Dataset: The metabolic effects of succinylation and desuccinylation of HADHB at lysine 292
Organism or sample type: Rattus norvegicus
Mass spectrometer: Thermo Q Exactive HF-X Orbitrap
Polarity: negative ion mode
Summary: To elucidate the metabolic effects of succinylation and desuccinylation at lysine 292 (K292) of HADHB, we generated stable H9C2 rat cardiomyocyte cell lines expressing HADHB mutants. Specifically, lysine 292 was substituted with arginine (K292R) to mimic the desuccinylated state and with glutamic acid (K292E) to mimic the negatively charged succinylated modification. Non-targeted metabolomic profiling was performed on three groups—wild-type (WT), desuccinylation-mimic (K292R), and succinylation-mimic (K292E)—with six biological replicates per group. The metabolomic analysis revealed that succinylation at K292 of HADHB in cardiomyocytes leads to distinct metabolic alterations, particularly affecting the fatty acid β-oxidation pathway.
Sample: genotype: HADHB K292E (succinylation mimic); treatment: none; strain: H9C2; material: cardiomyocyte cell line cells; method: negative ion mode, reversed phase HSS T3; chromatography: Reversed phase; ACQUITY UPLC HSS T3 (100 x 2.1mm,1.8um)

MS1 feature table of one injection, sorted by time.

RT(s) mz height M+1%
309 293.097 7.0e5 -
309 223.097 6.2e5 -
309 192.957 6.1e5 -
309 313.111 6.0e5 -
309 263.128 5.1e5 -
310 570.193 9.9e5 -
310 415.066 7.4e5 -
310 98.973 6.7e5 -
310 96.976 5.5e5 -
310 362.161 1.1e6 -
310 514.281 1.0e6 -
310 161.036 7.3e5 -
310 151.076 5.3e5 -
310 178.026 5.1e5 -
311 340.153 4.2e6 -
311 324.178 3.8e6 22
311 264.157 3.0e6 -
311 300.135 2.9e6 -
311 225.148 2.4e6 -
311 362.135 1.2e6 -
311 203.075 1.1e6 -
311 282.966 1.0e6 -
311 508.176 9.0e5 -
311 131.090 6.2e5 -
311 638.188 5.3e5 -
311 240.080 4.9e5 -
311 257.176 4.8e5 -
312 235.133 7.1e5 -
312 273.171 6.8e5 -
312 336.127 6.0e5 -
312 763.590 5.6e5 -
312 243.158 5.1e5 -
312 218.103 5.1e5 -
313 590.200 2.0e6 29
313 283.155 1.6e6 -
313 247.097 1.0e6 -
313 279.232 5.1e5 -
313 283.117 4.8e5 -
313 201.148 2.7e6 -
313 255.069 9.6e5 -
313 343.212 8.7e5 -
313 271.154 5.9e5 -
314 401.086 4.6e6 22
314 271.118 1.6e6 -
315 450.172 4.0e6 21
315 217.002 3.5e6 -
315 646.189 7.2e5 -
315 215.053 6.6e5 -
315 309.101 6.0e5 -
315 568.265 5.6e5 -
315 505.207 5.2e5 -
315 196.060 5.0e5 -
315 275.075 4.9e5 -
316 225.112 1.8e6 -
316 183.138 1.6e6 -
316 818.595 1.3e6 -
316 219.066 1.3e6 -
316 255.054 1.1e6 -
316 225.025 1.1e6 -
316 580.216 7.7e5 -
316 146.965 6.4e5 -
316 181.122 5.2e5 -
316 165.055 2.0e6 -
316 224.028 1.8e6 -
316 292.159 1.1e6 -
316 166.086 9.0e5 -
316 241.108 8.5e5 -
316 525.304 7.8e5 -
316 266.089 4.8e5 -
317 244.101 5.1e5 -
318 329.233 3.9e6 20
318 267.160 2.6e6 -
318 338.178 2.5e6 -
318 716.267 9.6e5 -
318 290.197 9.4e5 -
318 344.188 8.1e5 -
318 372.167 8.0e5 -
319 171.979 2.7e6 -
319 301.005 1.7e6 -
319 207.019 1.4e6 -
319 207.065 1.0e6 -
319 173.977 9.0e5 -
319 410.163 8.1e5 -
319 344.978 4.8e5 -
320 273.128 6.4e5 -
320 568.265 5.0e5 -
321 187.133 5.5e6 11
321 548.206 3.0e6 26
321 245.079 2.1e6 -
321 119.085 7.6e5 -
321 378.992 7.4e5 -
321 159.044 6.5e5 -
321 191.071 5.2e5 -
321 191.107 5.2e5 -
321 110.024 4.9e5 -
321 283.283 4.5e5 -
321 103.002 4.5e5 -
322 239.129 2.4e6 -
322 247.097 1.1e6 -
322 168.029 7.0e5 -
322 221.035 5.5e5 -
322 96.976 5.4e5 -
322 160.935 5.0e5 -
322 654.764 4.8e5 -
322 207.138 3.1e6 -
322 251.095 1.1e6 -
322 218.961 1.0e6 -
322 160.955 6.3e5 -
322 220.958 6.1e5 -
322 235.144 5.7e5 -
322 196.024 4.9e5 -
323 261.113 2.4e6 19
323 304.155 2.2e6 -
323 217.143 2.1e6 -
323 179.070 1.9e6 -
323 488.244 1.6e6 23
323 373.129 1.1e6 -
323 233.117 9.9e5 -
323 489.212 9.2e5 -
323 215.107 7.9e5 -
323 223.018 5.6e5 -
323 280.113 5.0e5 -
323 180.066 4.5e5 -
324 272.089 4.6e6 11
324 298.994 2.3e6 21
324 257.138 1.4e6 -
324 141.070 8.8e5 -
324 304.061 8.5e5 -
324 163.112 7.5e5 -
324 394.132 7.3e5 -
324 340.044 7.3e5 -
324 326.141 7.3e5 -
324 212.910 5.3e5 -
324 156.065 4.6e5 -
325 162.892 5.2e5 -
325 269.140 2.2e6 21
325 179.107 8.7e5 -
325 277.145 8.5e5 -
325 121.038 5.8e5 -
325 285.270 5.5e5 -
326 285.126 2.8e6 16
326 345.047 2.5e6 -
326 340.159 2.1e6 30
326 253.127 8.6e5 -
326 315.126 6.5e5 -
326 144.029 4.9e5 -
327 236.970 1.8e6 -
327 285.026 1.3e6 -
327 431.228 1.2e6 -
327 320.186 8.8e5 -
327 239.037 6.7e5 -
327 209.066 5.5e5 -
328 155.001 2.0e6 -
328 209.085 1.4e6 -
328 528.297 1.3e6 -
328 297.171 9.4e5 -
328 309.170 5.7e5 -
328 447.280 5.2e6 37
328 471.325 2.9e6 37
328 509.284 2.7e6 42
328 493.310 1.8e6 -
328 443.169 1.7e6 -
328 234.112 1.0e6 -
328 469.261 9.2e5 -
328 147.029 7.8e5 -
328 410.298 7.0e5 -
328 687.538 6.4e5 -
328 172.079 5.0e5 -
328 174.886 4.7e5 -
328 198.931 4.5e5 -
328 102.825 4.5e5 -
329 209.118 2.4e6 -
329 143.049 2.1e6 -
329 180.030 1.1e6 -
329 324.218 8.4e5 -
329 358.994 5.4e5 -
329 251.112 4.6e5 -
329 524.929 4.5e5 -
330 173.117 4.6e6 -
330 590.201 4.3e6 33
331 187.134 3.6e6 -
331 602.312 2.3e6 34
331 299.025 2.2e6 -
331 359.165 1.0e6 -
331 219.139 1.0e6 -
331 474.688 4.5e5 -
331 165.091 2.7e6 -
331 211.095 1.3e6 -
331 352.225 6.2e5 -
331 132.029 5.3e5 -
331 108.044 5.0e5 -
331 167.106 4.6e5 -
332 256.191 3.2e6 -
332 155.107 3.1e6 -
332 600.326 9.6e5 -
332 405.104 8.7e5 -
332 195.065 5.7e5 -
333 291.123 4.6e6 20
333 301.165 2.2e6 -
333 125.023 1.9e6 -
